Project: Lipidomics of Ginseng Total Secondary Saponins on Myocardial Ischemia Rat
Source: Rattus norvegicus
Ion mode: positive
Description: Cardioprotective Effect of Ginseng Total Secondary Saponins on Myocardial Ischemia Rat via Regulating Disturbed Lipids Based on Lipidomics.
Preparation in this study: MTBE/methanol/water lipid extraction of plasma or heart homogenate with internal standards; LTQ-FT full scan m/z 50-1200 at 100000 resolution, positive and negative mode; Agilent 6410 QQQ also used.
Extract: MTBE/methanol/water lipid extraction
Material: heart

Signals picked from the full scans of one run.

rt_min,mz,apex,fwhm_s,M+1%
13.27,787.668,1.7e6,5,49
13.27,638.571,7.0e5,5,36
13.27,868.678,6.8e4,4,-
13.29,809.649,6.0e4,4,-
13.30,835.665,5.5e4,8,-
13.32,594.582,1.3e5,5,-
13.35,646.613,2.1e5,6,42
13.36,620.597,1.3e5,5,-
13.36,602.587,2.8e4,5,-
13.38,648.592,1.2e5,5,46
13.38,690.602,8.4e4,5,-
13.38,628.602,4.2e4,5,-
13.39,758.569,2.6e4,9,-
13.41,789.685,3.1e4,5,-
13.42,834.601,1.5e4,7,-
13.44,654.567,3.2e4,5,-
13.46,680.582,2.5e5,5,38
13.46,823.665,8.9e4,5,-
13.47,801.683,1.2e6,5,47
13.47,706.597,1.2e5,5,33
13.47,827.699,9.2e4,5,55
13.49,809.621,2.4e4,5,-
13.50,620.561,9.3e4,8,51
13.52,598.577,2.9e4,5,-
13.52,765.521,2.0e4,5,-
13.52,792.553,1.7e4,8,-
13.53,744.592,4.9e5,5,56
13.53,727.565,9.0e4,5,51
13.53,634.613,8.3e4,6,58
13.53,749.547,6.7e4,5,-
13.53,818.663,2.7e4,5,-
13.55,974.750,9.0e4,5,61
13.55,640.587,5.8e4,5,-
13.55,894.693,3.4e4,4,-
13.55,645.542,2.2e4,6,-
13.55,616.602,1.8e4,4,-
13.56,844.678,3.6e4,8,-
13.59,650.644,7.1e4,5,41
13.61,684.202,1.4e5,5,54
13.61,841.715,6.8e4,6,-
13.61,870.694,5.6e4,6,55
13.61,787.603,3.2e4,11,-
13.61,815.752,1.8e4,6,-
13.61,701.493,1.4e4,5,-
13.64,815.699,2.5e6,7,50
13.64,837.681,1.9e5,8,44
13.64,407.850,6.4e4,6,43
13.68,648.628,4.4e5,7,45
13.68,622.613,1.8e5,5,41
13.68,630.618,8.4e4,6,-
13.68,604.602,3.4e4,5,-
13.68,644.594,2.9e4,5,-
13.68,769.556,1.6e4,13,-
13.70,844.681,1.0e5,6,-
13.70,812.697,3.6e4,5,-
13.71,670.610,6.5e4,6,56
13.71,998.288,2.7e4,5,-
13.71,656.581,2.4e4,4,-
13.73,682.597,1.7e5,6,45
13.76,708.613,1.0e5,6,42
13.76,687.552,2.2e4,5,-
13.79,622.576,2.3e5,6,36
13.79,643.506,7.2e4,6,25
13.79,627.532,5.2e4,6,43
13.79,793.599,3.4e4,27,-
13.79,817.718,2.2e4,5,-
13.79,810.625,1.2e4,6,-
13.80,829.715,1.2e5,8,56
13.85,636.628,1.4e5,6,47
13.85,618.618,3.4e4,6,-
13.85,848.631,2.5e4,6,-
13.87,658.610,3.2e4,6,-
13.87,662.643,2.7e4,6,-
13.90,846.694,2.2e4,4,-
13.90,872.710,1.9e4,5,-
13.90,792.551,1.3e4,6,-
14.02,812.653,5.8e6,7,55
14.02,795.628,5.5e5,6,60
14.02,817.610,2.4e5,8,56
14.02,406.327,1.7e5,7,47
14.02,833.583,1.3e5,10,77
14.02,863.665,9.0e4,7,-
14.02,814.577,8.8e4,24,-
14.02,840.685,6.8e4,9,83
14.02,813.684,3.6e4,3,-
14.03,701.493,6.4e4,14,-
14.05,650.644,2.0e5,8,36
14.05,632.634,6.0e4,7,-
14.05,406.334,2.1e4,8,-
14.05,812.800,1.5e4,4,-
14.06,864.669,6.1e4,7,-
14.06,812.542,2.7e4,6,-
14.06,812.765,2.1e4,6,-
14.06,813.596,2.0e4,6,-
14.06,812.780,1.9e4,7,-
14.11,758.221,5.8e4,6,51
14.14,1073.306,1.7e4,5,-
14.17,768.553,1.6e4,17,-
14.20,664.659,3.3e4,8,43
14.20,425.215,1.7e4,6,-
14.28,786.599,1.9e4,12,-
14.31,718.537,2.6e4,35,-
14.31,968.771,1.8e4,7,-
14.37,403.233,1.9e4,18,-
14.37,533.526,1.5e4,6,-
14.37,919.757,1.3e4,12,-
14.39,764.675,3.1e4,7,-
14.39,738.660,2.2e4,5,-
14.39,892.739,1.4e4,7,-
14.42,790.691,3.0e4,7,47
14.43,816.707,3.8e4,7,60
14.43,630.618,2.2e4,7,-
14.43,918.754,2.0e4,12,-
14.45,868.738,5.7e4,11,72
14.45,842.722,5.2e4,7,46
14.45,945.773,2.5e4,7,-
14.45,889.667,1.4e4,5,-
14.47,894.754,1.2e5,7,60
14.47,873.693,1.8e4,7,-
14.47,915.684,1.5e4,8,-
14.48,899.709,1.6e4,12,53
14.50,964.900,5.8e4,9,52
14.54,927.661,1.4e4,33,-
14.57,815.581,3.2e4,11,-
14.57,810.600,1.9e4,31,-
14.57,702.496,1.7e4,11,-
14.57,971.789,1.4e4,15,-
14.57,696.537,1.2e4,31,-
14.57,810.625,1.2e4,10,-
14.60,944.769,3.7e4,17,-
14.60,946.786,1.6e4,5,-
14.60,996.801,1.2e4,8,-
14.62,901.646,4.5e4,9,74
14.62,908.748,2.6e4,10,69
14.64,885.672,7.1e4,8,58
14.64,863.691,4.9e4,8,75
14.64,440.358,1.7e4,6,-
14.65,880.717,7.6e5,8,64
14.68,931.728,1.8e4,8,-
14.71,832.240,2.8e4,7,-
14.71,941.698,2.2e4,8,54
14.76,925.725,1.7e4,7,-
14.79,920.770,1.5e5,11,63
14.79,792.707,1.1e5,7,58
14.79,823.678,3.2e4,6,-
14.80,818.723,2.8e5,6,47
14.80,946.785,7.9e4,9,91
14.80,766.692,4.4e4,6,56
14.80,973.805,2.5e4,21,-
14.82,849.693,3.5e4,12,-
14.83,844.738,4.3e5,9,61
14.83,902.728,4.2e4,12,-
14.83,891.683,3.8e4,11,66
14.83,871.720,2.4e4,5,-
14.85,896.769,9.5e5,9,63
14.85,870.754,6.6e5,10,63
14.85,917.699,5.6e4,13,67
14.85,875.709,4.4e4,12,-
14.85,865.668,3.5e4,8,-
14.85,972.802,3.5e4,11,-
14.88,901.724,6.3e4,10,-
14.90,893.772,4.2e4,8,69
14.90,898.727,1.3e4,6,-
14.93,786.600,2.1e4,17,-
15.00,810.600,2.2e4,18,-
15.02,948.801,7.5e4,9,80
15.03,858.754,7.7e4,9,49
15.03,832.738,3.3e4,7,-
15.06,884.770,4.0e4,10,56
15.08,782.567,1.2e4,7,-
15.11,922.785,2.9e5,15,61
15.11,943.715,2.5e4,8,68
15.11,974.818,2.5e4,16,85
15.12,927.741,3.5e4,9,51
15.12,806.722,1.4e4,7,-
15.25,846.754,1.4e6,9,59
15.25,820.738,6.4e5,8,51
15.25,794.723,1.4e5,5,56
15.25,893.699,9.2e4,15,44
15.25,878.729,7.2e4,7,-
15.25,851.709,6.2e4,10,47
15.25,809.620,3.8e4,4,-
15.25,867.683,3.8e4,6,-
15.25,847.722,2.1e4,7,-
15.26,872.733,7.6e4,8,-
15.26,768.706,3.8e4,8,-
15.26,872.709,3.2e4,8,-
15.29,846.719,2.5e4,11,-
15.31,872.769,2.4e6,10,58
15.31,877.725,1.0e5,12,-
15.31,436.385,5.6e4,10,-
15.32,898.785,1.8e6,11,62
15.32,873.737,4.8e4,10,-
15.32,849.764,4.1e4,13,-
15.32,449.393,3.8e4,7,-
15.34,919.714,5.8e4,9,-
15.38,903.740,7.7e4,15,66
15.38,793.599,6.1e4,4,-
15.38,814.577,4.2e4,4,-
15.38,920.718,3.8e4,5,-
